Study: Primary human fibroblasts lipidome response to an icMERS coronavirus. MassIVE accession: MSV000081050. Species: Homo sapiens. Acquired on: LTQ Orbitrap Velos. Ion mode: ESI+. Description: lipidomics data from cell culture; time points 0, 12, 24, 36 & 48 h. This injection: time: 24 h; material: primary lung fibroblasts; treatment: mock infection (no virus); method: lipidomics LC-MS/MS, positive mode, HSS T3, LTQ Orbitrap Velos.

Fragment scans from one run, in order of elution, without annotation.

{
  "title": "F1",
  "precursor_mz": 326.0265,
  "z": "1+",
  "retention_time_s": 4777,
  "peak_mz": [222.994, 223.978, 224.979, 248.973, 266.005, 266.989],
  "ab": [38, 58, 342, 22, 436, 999]
}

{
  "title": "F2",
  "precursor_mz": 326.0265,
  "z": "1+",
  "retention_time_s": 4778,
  "peak_mz": [88.073, 137.122, 179.215, 181.126, 223.132, 237.200, 241.275, 242.011, 247.950, 250.207, 252.216, 263.291, 265.228, 266.091, 267.096, 268.137, 283.278, 284.292, 286.937, 307.375, 308.255, 309.329],
  "ab": [21, 58, 33, 25, 33, 24, 33, 23, 24, 25, 44, 45, 56, 999, 378, 72, 40, 60, 21, 53, 325, 190]
}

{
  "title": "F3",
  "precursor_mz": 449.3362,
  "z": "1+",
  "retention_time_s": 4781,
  "peak_mz": [100.134, 141.024, 142.116, 143.120, 178.957, 195.174, 207.206, 213.036, 264.926, 275.307, 289.144, 290.176, 291.144, 293.341, 308.319, 309.238, 353.223, 365.421, 389.319, 390.376, 391.246, 406.376, 414.382, 419.358, 431.356, 432.333, 433.149, 440.815],
  "ab": [57, 402, 325, 84, 99, 40, 47, 55, 39, 61, 142, 285, 327, 55, 63, 180, 51, 40, 185, 97, 219, 60, 51, 47, 999, 173, 87, 54]
}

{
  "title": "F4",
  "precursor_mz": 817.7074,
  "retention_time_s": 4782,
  "peak_mz": [183.976, 185.080, 186.065, 759.697, 799.770, 800.641],
  "ab": [999, 223, 75, 20, 246, 59]
}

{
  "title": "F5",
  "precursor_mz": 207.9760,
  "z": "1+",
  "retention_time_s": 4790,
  "peak_mz": [143.080, 165.006, 165.118, 166.086, 190.123, 190.159, 207.976],
  "ab": [7, 8, 7, 12, 17, 15, 999]
}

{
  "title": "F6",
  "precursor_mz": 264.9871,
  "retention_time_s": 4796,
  "peak_mz": [207.003, 221.993, 222.977, 223.978, 224.979, 247.972, 264.987],
  "ab": [38, 94, 999, 684, 295, 36, 685]
}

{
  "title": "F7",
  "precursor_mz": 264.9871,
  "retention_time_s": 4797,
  "peak_mz": [111.098, 123.099, 132.146, 133.074, 134.114, 135.032, 137.103, 139.123, 146.128, 149.185, 152.139, 159.089, 163.161, 177.148, 181.055, 191.231, 193.115, 205.176, 206.098, 207.104, 209.188, 219.120, 221.078, 223.186, 229.119, 246.268, 247.224, 248.077],
  "ab": [33, 62, 795, 999, 168, 87, 102, 38, 36, 86, 35, 39, 45, 203, 199, 87, 35, 206, 33, 176, 47, 36, 64, 237, 153, 74, 749, 58]
}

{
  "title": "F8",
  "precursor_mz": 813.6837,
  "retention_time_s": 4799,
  "peak_mz": [184.004, 185.077, 557.610, 728.683, 753.678, 754.766, 755.741, 795.871],
  "ab": [999, 22, 23, 21, 34, 122, 32, 328]
}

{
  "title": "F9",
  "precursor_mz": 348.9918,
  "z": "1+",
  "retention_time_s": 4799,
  "peak_mz": [95.085, 97.060, 109.101, 112.076, 161.211, 199.153, 211.786, 215.072, 230.795, 231.094, 283.356, 285.213],
  "ab": [999, 684, 792, 934, 688, 688, 781, 851, 699, 733, 740, 688]
}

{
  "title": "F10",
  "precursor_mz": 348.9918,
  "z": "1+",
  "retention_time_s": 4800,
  "peak_mz": [123.085, 163.182, 178.996, 181.112, 184.081, 193.127, 195.055, 201.193, 203.196, 211.065, 220.084, 236.037, 257.180, 261.160, 278.296, 279.269, 289.196, 290.246, 291.069, 301.374, 302.248, 303.212, 303.947, 313.340, 317.114, 330.347, 331.299, 332.210],
  "ab": [35, 57, 138, 60, 54, 87, 202, 70, 69, 48, 42, 101, 77, 66, 88, 51, 83, 130, 188, 89, 119, 64, 110, 176, 82, 95, 999, 182]
}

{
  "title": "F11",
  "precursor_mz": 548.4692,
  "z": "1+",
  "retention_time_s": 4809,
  "peak_mz": [177.093, 305.181, 306.094, 341.237, 349.257, 418.309, 433.213, 435.213, 453.272, 463.504, 471.446, 473.472, 475.332, 476.016, 487.764, 488.597, 489.381, 490.382, 491.301, 502.556, 505.287, 506.592, 513.349, 520.593, 521.309, 530.500, 531.466, 539.971],
  "ab": [58, 160, 132, 50, 84, 130, 111, 62, 62, 103, 136, 49, 999, 58, 166, 153, 317, 178, 71, 62, 61, 136, 98, 110, 51, 874, 474, 314]
}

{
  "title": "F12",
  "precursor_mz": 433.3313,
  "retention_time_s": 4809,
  "peak_mz": [98.984, 129.911, 149.024, 208.954, 210.951, 269.214, 278.052, 321.077, 322.922, 363.922, 390.395, 424.983],
  "ab": [999, 36, 451, 238, 286, 46, 52, 46, 46, 60, 46, 49]
}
